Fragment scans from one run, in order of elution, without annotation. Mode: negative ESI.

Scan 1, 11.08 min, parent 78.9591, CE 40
mz_array: [78.959]
intensity_array: [999]

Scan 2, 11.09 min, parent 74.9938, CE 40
mz_array: [51.136,59.967,61.575,74.990,74.994]
intensity_array: [37,485,35,215,999]

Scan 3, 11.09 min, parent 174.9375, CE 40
mz_array: [78.959,156.946]
intensity_array: [425,999]

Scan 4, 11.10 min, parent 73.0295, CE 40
mz_array: [65.996,73.029]
intensity_array: [34,999]

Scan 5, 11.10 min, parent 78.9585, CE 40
mz_array: [78.959]
intensity_array: [999]

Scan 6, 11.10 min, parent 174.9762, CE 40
mz_array: [78.959,156.946]
intensity_array: [413,999]

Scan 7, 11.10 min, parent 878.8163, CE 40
mz_array: [78.959,156.946,174.957,350.921,801.317]
intensity_array: [93,603,999,548,94]

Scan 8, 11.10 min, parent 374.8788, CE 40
mz_array: [78.959,138.935,156.947,216.912,246.820,260.879,276.861,276.890,278.866,338.860,356.857]
intensity_array: [426,54,286,41,170,109,43,457,761,650,999]

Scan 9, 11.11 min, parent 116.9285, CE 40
mz_array: [92.034,100.926,105.916,111.905]
intensity_array: [56,999,56,50]

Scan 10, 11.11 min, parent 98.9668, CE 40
mz_array: [81.953,83.666,90.485,95.599,98.964]
intensity_array: [322,71,59,62,999]

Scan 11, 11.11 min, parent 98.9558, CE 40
mz_array: [81.953,98.956]
intensity_array: [81,999]

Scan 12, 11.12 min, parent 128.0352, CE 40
mz_array: [109.744,128.035]
intensity_array: [340,999]

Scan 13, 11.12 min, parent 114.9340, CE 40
mz_array: [77.467,83.248,91.684,97.932,100.222,107.319,109.671,114.934]
intensity_array: [35,31,32,340,37,35,31,999]

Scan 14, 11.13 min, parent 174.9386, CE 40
mz_array: [78.959,156.946]
intensity_array: [446,999]

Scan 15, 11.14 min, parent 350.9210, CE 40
mz_array: [78.959,156.946,174.957]
intensity_array: [240,722,999]

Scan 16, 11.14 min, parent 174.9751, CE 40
mz_array: [78.959,156.946]
intensity_array: [486,999]

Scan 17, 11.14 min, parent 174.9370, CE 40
mz_array: [78.959,156.946]
intensity_array: [428,999]

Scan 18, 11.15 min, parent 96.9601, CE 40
mz_array: [78.959,79.957,96.960]
intensity_array: [23,67,999]

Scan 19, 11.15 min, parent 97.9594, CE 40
mz_array: [51.208,65.236,73.637,75.696,80.957,97.959]
intensity_array: [12,11,11,12,87,999]

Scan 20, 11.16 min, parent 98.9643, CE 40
mz_array: [81.953,81.962,98.964]
intensity_array: [392,57,999]

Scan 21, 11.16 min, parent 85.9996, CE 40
mz_array: [78.959,83.836,86.000]
intensity_array: [87,49,999]

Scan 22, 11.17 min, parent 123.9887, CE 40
mz_array: [78.959,87.919,94.030]
intensity_array: [999,257,549]

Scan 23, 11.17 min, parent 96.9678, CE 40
mz_array: [78.959,79.957]
intensity_array: [221,999]

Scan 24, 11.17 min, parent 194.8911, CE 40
mz_array: [96.960]
intensity_array: [999]

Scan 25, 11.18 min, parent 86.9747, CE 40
mz_array: [78.959]
intensity_array: [999]

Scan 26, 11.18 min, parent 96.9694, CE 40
mz_array: [78.959,79.957]
intensity_array: [96,999]

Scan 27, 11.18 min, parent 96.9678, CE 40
mz_array: [78.959,79.957]
intensity_array: [172,999]

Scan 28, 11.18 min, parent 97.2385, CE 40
mz_array: [78.959,79.957]
intensity_array: [146,999]

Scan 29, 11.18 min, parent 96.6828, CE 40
mz_array: [78.959,79.957]
intensity_array: [148,999]

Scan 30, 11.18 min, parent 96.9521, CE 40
mz_array: [78.959,79.957]
intensity_array: [150,999]

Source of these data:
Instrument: Thermo Q Exactive HF-X Orbitrap
Method: negative ion data-dependent MS/MS
Run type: pooled QC
Sample: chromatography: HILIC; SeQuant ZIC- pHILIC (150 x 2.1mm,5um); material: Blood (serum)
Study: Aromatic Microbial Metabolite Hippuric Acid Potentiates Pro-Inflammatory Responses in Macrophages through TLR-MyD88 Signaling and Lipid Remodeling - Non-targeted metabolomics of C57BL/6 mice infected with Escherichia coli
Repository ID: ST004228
